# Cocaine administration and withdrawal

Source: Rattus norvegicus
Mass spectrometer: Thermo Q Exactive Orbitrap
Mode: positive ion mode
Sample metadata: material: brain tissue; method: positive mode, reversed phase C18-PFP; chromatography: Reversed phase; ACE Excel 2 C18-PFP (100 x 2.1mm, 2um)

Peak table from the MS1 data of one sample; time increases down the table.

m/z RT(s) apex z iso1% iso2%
555.0 164 7.4e4 - - -
763.2 164 6.8e4 - - -
748.8 164 5.7e4 1 70 -
591.2 164 5.5e4 - - -
530.0 164 5.4e4 - - -
900.9 164 4.8e4 - - -
510.3 164 4.7e4 - - -
552.5 164 4.2e4 - - -
490.3 164 4.0e4 - - -
543.4 165 1.3e5 1 42 -
954.6 165 1.1e5 - - -
573.1 165 9.9e4 - - -
671.8 165 9.2e4 - - -
865.6 165 9.0e4 1 54 -
527.5 165 8.3e4 - - -
707.9 165 7.8e4 - - -
658.6 165 7.2e4 - - -
747.6 165 7.1e4 - - -
590.3 165 7.0e4 - - -
892.8 165 6.3e4 - - -
694.3 165 6.3e4 - - -
595.9 165 6.1e4 - - -
732.2 165 5.8e4 - - -
877.1 165 5.7e4 1 76 -
705.9 165 5.6e4 - - -
929.1 165 5.2e4 - - -
947.1 165 5.2e4 - - -
931.0 165 4.9e4 - - -
966.7 165 4.7e4 1 61 -
611.9 165 4.7e4 - - -
628.9 165 4.5e4 - - -
864.1 165 4.4e4 - - -
878.6 165 4.2e4 - - -
822.2 165 4.2e4 - - -
947.7 165 3.9e4 - - -
990.7 165 8.4e4 - - -
672.5 165 8.1e4 - - -
823.2 165 7.2e4 - - -
537.9 165 7.1e4 - - -
662.9 165 7.1e4 - - -
504.4 165 6.3e4 - - -
697.5 165 6.1e4 - - -
666.0 165 5.9e4 - - -
677.5 165 5.5e4 1 64 -
667.2 165 5.4e4 - - -
703.1 165 5.2e4 - - -
720.4 165 4.8e4 - - -
889.6 165 4.6e4 - - -
751.6 165 4.4e4 - - -
688.7 165 4.2e4 - - -
148.3 165 4.1e4 - - -
814.2 165 4.0e4 - - -
815.3 165 1.2e5 1 25 -
824.6 165 1.1e5 - - -
669.4 165 8.2e4 - - -
691.9 165 5.9e4 - - -
839.9 165 5.8e4 - - -
589.4 165 5.1e4 - - -
867.1 165 4.8e4 - - -
940.1 165 4.8e4 - - -
707.0 165 4.5e4 - - -
646.3 165 4.4e4 - - -
689.6 165 4.2e4 - - -
332.1 165 4.0e4 - - -
923.1 165 4.0e4 - - -
824.1 166 1.0e5 - - -
662.5 166 7.6e4 - - -
841.1 166 7.4e4 1 66 -
767.6 166 6.7e4 - - -
571.1 166 5.7e4 - - -
434.9 166 5.2e4 - - -
989.7 166 1.4e5 - - -
334.2 166 7.4e4 - - -
667.9 166 6.4e4 - - -
759.5 166 5.5e4 - - -
841.5 166 4.7e4 - - -
908.9 166 4.3e4 - - -
757.5 166 4.0e4 - - -
792.3 167 9.8e4 - - -
913.3 167 8.6e4 - - -
516.7 167 6.9e4 - - -
473.1 167 6.7e4 - - -
699.7 167 6.5e4 - - -
238.2 167 6.4e4 - - -
708.8 167 6.0e4 - - -
594.2 167 6.0e4 - - -
758.3 167 5.8e4 - - -
737.2 167 5.7e4 - - -
632.6 167 5.4e4 1 52 -
695.1 167 4.8e4 - - -
813.5 167 4.5e4 - - -
323.1 167 1.4e5 1 21 -
161.1 167 1.1e5 - - -
149.1 167 8.4e4 - - -
963.9 167 7.2e4 - - -
534.7 167 6.5e4 - - -
594.7 167 6.1e4 - - -
548.5 167 5.6e4 - - -
803.7 167 4.5e4 - - -
995.0 167 4.3e4 - - -
